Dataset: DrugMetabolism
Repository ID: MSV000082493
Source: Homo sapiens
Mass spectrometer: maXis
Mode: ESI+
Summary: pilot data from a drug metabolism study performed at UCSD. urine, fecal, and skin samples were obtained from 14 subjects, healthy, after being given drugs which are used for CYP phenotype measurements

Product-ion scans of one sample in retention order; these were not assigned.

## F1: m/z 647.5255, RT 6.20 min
strong (>30%): 647.5269
medium (5-30%): 170.9952 211.0252 216.1458 239.9112 262.2368 262.2671 264.1569 335.1489 338.1748 339.2546 361.1898 366.3875 367.2817 368.2906 394.1375 407.1772 410.2974 571.1583 584.6421 587.4296 606.4036 610.5872 612.4029 615.4044 628.6077 644.4312 645.5009

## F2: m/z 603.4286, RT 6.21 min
strong (>30%): 600.4701 601.4843 603.4325
medium (5-30%): 77.9663 99.0805 123.0319 169.1123 170.0920 188.0412 228.1055 253.2507 267.1337 279.0867 297.0969 320.1904 324.2051 337.1695 375.3047 417.3177 428.3694 510.4602 558.1151 561.5109 582.3923 600.9025 601.3481 601.4304
weak (<5%): 191.1682

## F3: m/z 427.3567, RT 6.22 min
strong (>30%): 165.0885 427.3589
medium (5-30%): 83.0820 101.0779 123.1203 137.0932 139.0327 139.0810 141.1796 149.0968 163.1105 177.0963 189.1266 205.1261 217.1253 229.1644 231.1412 231.1729 237.1174 251.1251 317.2426 327.1115 331.2698 349.1586 384.9706 405.2879 411.3561 425.2798

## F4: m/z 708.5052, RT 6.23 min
strong (>30%): 184.0729 495.2661 551.3218 552.3364 607.3946 663.4492 664.4604 705.5928
medium (5-30%): 149.1347 185.0733 284.0883 312.2924 379.3084 390.2750 402.2172 411.1644 439.1972 497.2684 532.9720 608.3981 625.1768 626.3242 647.4642 665.4596 667.5822 704.5696 706.5319 708.5117

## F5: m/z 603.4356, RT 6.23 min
strong (>30%): 600.4654 601.4791 603.4356
medium (5-30%): 167.0337 182.9349 226.1873 262.2499 300.2625 312.2259 313.2243 321.2385 322.2445 324.2057 329.2090 408.2402 489.2852 551.4179 568.4879 584.4716 586.5159 598.7124 599.4671 600.1947 601.4138
weak (<5%): 242.2170 281.2515 301.2287 320.2079

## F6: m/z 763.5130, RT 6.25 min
strong (>30%): 184.0725
medium (5-30%): 101.0703 185.0753 186.0765 759.5721 760.5796 761.5870

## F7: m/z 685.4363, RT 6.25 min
strong (>30%): 685.4355
weak (<5%): 665.4662

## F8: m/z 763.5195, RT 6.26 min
strong (>30%): 184.0730
medium (5-30%): 101.0704 185.0762 759.5727 760.5787 761.5872
weak (<5%): 124.9990 186.0772 599.4650

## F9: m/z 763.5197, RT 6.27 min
strong (>30%): 184.0726
medium (5-30%): 101.0702 185.0762 186.0782 759.5701 760.5812 761.5912
weak (<5%): 124.9992

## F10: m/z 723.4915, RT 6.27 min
strong (>30%): 685.4349 686.4384
medium (5-30%): 607.3856 663.4572 664.4611
weak (<5%): 184.0711 307.3000 338.2704 339.2868 439.1944 495.2683 496.2809 551.3289 608.4052 665.4617 687.4420 703.4490 720.4566

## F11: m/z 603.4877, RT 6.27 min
strong (>30%): 601.4797
medium (5-30%): 267.1345 324.2022 325.2052 325.2313 588.6068 600.4670
weak (<5%): 87.9712 124.0846 156.9900 165.1311 196.0973 263.0544 263.2314 265.0758 301.2243 304.1694 321.2407 323.1864 353.1605 356.1879 367.3046 455.8494 458.0144 499.8170 556.4672 564.1990 601.5665

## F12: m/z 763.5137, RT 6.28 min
strong (>30%): 184.0730
medium (5-30%): 101.0699 185.0766 759.5756 760.5804 761.5864
weak (<5%): 124.9983 186.0768 496.3345 759.4999

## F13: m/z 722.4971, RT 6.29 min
strong (>30%): 685.4354
medium (5-30%): 551.3334 607.3919 663.4502 686.4366
weak (<5%): 184.0739 328.0757 391.3187 395.1989 495.2574 496.2772 552.3199 581.4623 586.5275 603.4346 608.3922 664.4582 665.4538 686.5180 687.4377 703.3588 703.4526 719.4923 720.5560

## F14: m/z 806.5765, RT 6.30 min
strong (>30%): 184.0720 806.5683
medium (5-30%): 146.9817 185.0771 623.5046 625.5157 747.4948 748.4934 804.5429
weak (<5%): 86.0930 117.0967 140.0666 221.1143 265.2520 302.2102 603.4550 604.5399 621.4870 624.5140 626.5220 642.4730 745.4918 749.5068 750.5325 765.4099 766.3576 791.8952 804.6534

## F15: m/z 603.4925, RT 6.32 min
strong (>30%): 601.4767 603.4959
medium (5-30%): 321.2350 324.2039 325.2062 600.4810
weak (<5%): 85.1008 110.1012 180.1481 185.1580 187.0230 203.0667 263.2302 267.1393 277.0540 301.2656 307.1105 321.1686 343.1218 422.9912 451.3059 495.4298 525.3492 529.4818 538.5533 543.3797 569.3350 601.3619

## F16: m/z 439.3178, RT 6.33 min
strong (>30%): 173.0193 439.3217
medium (5-30%): 101.0436 149.8081 173.7860 174.0295 175.1453 193.0823 249.1094 265.2510 278.8187 279.8799 291.1195 322.2099 322.2950 351.1785 352.6836 356.2272 390.7126 419.3883 436.3200 437.2068
weak (<5%): 278.0772 437.2952

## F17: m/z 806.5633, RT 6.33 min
strong (>30%): 184.0732 806.5665
medium (5-30%): 146.9802 601.5216 623.5026 625.5135 747.5021 749.5190
weak (<5%): 86.0963 125.0006 141.0973 175.1275 185.0770 186.1236 331.7337 522.3578 600.5125 603.5356 624.5081 626.5206 745.4874 748.5141 750.5016 752.4931 803.5168 803.5941 804.5424 804.5911

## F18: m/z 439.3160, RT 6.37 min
strong (>30%): 173.0188 437.1886
medium (5-30%): 104.0219 169.0898 170.9959 174.0254 187.8665 257.0106 301.0905 340.1851 352.6794 353.1792 377.2616 386.2007 389.3425 401.1604 419.3851 420.3847 435.7146

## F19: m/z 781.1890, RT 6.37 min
strong (>30%): 184.0723
medium (5-30%): 721.4749 781.1917
weak (<5%): 124.9981 146.9812 185.0749 356.0704 371.0990 372.0994 575.4994 597.4896 598.4918 722.4783

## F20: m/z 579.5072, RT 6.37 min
strong (>30%): 543.4778 561.4863
medium (5-30%): 95.0884 141.1257 151.1494 155.1038 175.1498 189.0007 225.1803 237.1905 245.2235 263.2358 293.2431 405.3701 415.3525 427.3630 495.4694 527.4836 544.4803 545.4838 546.5161 559.4581 561.4266 562.4869 563.4932 576.4623 577.4469 579.5016

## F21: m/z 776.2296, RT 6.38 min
strong (>30%): 184.0731 341.0107 355.0686 371.1011 429.0932 445.1196 597.4816 721.4767
medium (5-30%): 146.9827 185.0780 223.0617 266.9980 281.0515 285.0056 297.0931 356.0698 357.0667 359.0201 360.0277 372.0988 374.0934 431.0881 446.1257 504.0996 575.4935 727.3517 774.5455 776.2389

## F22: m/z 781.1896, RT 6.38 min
strong (>30%): 184.0726
medium (5-30%): 597.4847 721.4798 781.1885
weak (<5%): 86.0975 124.9992 146.9816 185.0765 355.0699 356.0724 357.0615 371.1011 575.5043 598.4877 722.4792

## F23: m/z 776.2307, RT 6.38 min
strong (>30%): 184.0726 281.0522 299.0616 355.0699 359.0244 371.1018 445.1140 597.4873 721.4864
medium (5-30%): 146.9798 223.0623 225.0392 267.0036 341.0166 356.0634 357.0753 372.0992 373.0946 387.2881 429.0925 446.1198 465.2441 504.0999 505.1010 575.5092 733.3248 772.5961 774.5311

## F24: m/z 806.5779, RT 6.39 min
strong (>30%): 184.0722 806.5698
medium (5-30%): 146.9799 185.0778 603.5385 623.4977 625.5135 747.4879 749.5082 750.5247 804.5468
weak (<5%): 124.9965 139.0982 208.9681 209.9696 459.9664 502.3312 601.5154 602.5266 621.4751 624.5058 626.5280 703.3885 745.4720 748.5023 752.5155 804.1647 805.0587

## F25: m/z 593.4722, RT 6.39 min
strong (>30%): 310.3082 593.4758
medium (5-30%): 97.1020 121.0978 133.0980 165.1215 169.1180 181.1266 221.2078 250.1067 261.2257 263.2283 279.2340 280.2402 282.2815 297.1785 328.1247 339.2530 340.2503 343.2232 344.2301 383.3298 447.4153 465.1940 545.4862 555.5029 591.4047 591.4664

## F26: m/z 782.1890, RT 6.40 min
strong (>30%): 184.0728
medium (5-30%): 597.4849 721.4822 780.5525 782.1923
weak (<5%): 124.0876 124.9995 146.9807 185.0778 722.4884

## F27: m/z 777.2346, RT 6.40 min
strong (>30%): 146.9810 184.0746 355.0723 371.0984 597.4823 721.4784
medium (5-30%): 86.0954 149.0477 207.0320 223.0623 285.0075 298.0829 299.0144 328.1379 341.0281 356.0713 372.1048 373.0903 387.2916 429.0905 430.0960 431.0877 445.1154 447.1133 575.5002 637.5546 774.5490 775.5717

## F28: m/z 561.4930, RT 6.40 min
strong (>30%): 559.5187 561.4877
medium (5-30%): 518.3340 541.4666 543.4736 544.4728 545.4937 546.5010 558.4929
weak (<5%): 82.9424 135.1190 139.1521 157.1018 160.1202 169.0584 173.0902 249.2566 276.2367 293.2259 333.2700 417.1865 417.3739 449.3642 459.3944 464.3938 527.4794 541.7701 558.4504

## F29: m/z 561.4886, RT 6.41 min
strong (>30%): 559.4774 559.5198 561.4880
medium (5-30%): 121.1064 165.1260 258.2274 264.2100 317.2847 321.2800 417.3750 435.3354 541.4600 545.4957 546.4977 547.5204
weak (<5%): 97.1021 133.1027 151.1470 249.2577 262.1882 280.2620 328.9405 343.2210 403.3673 417.3364 433.4099 449.3623 531.3067

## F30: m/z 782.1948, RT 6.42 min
strong (>30%): 184.0730
medium (5-30%): 780.5516
weak (<5%): 146.9813 185.0770 575.4998 597.4825 598.4910 721.4762 722.4745 782.1916
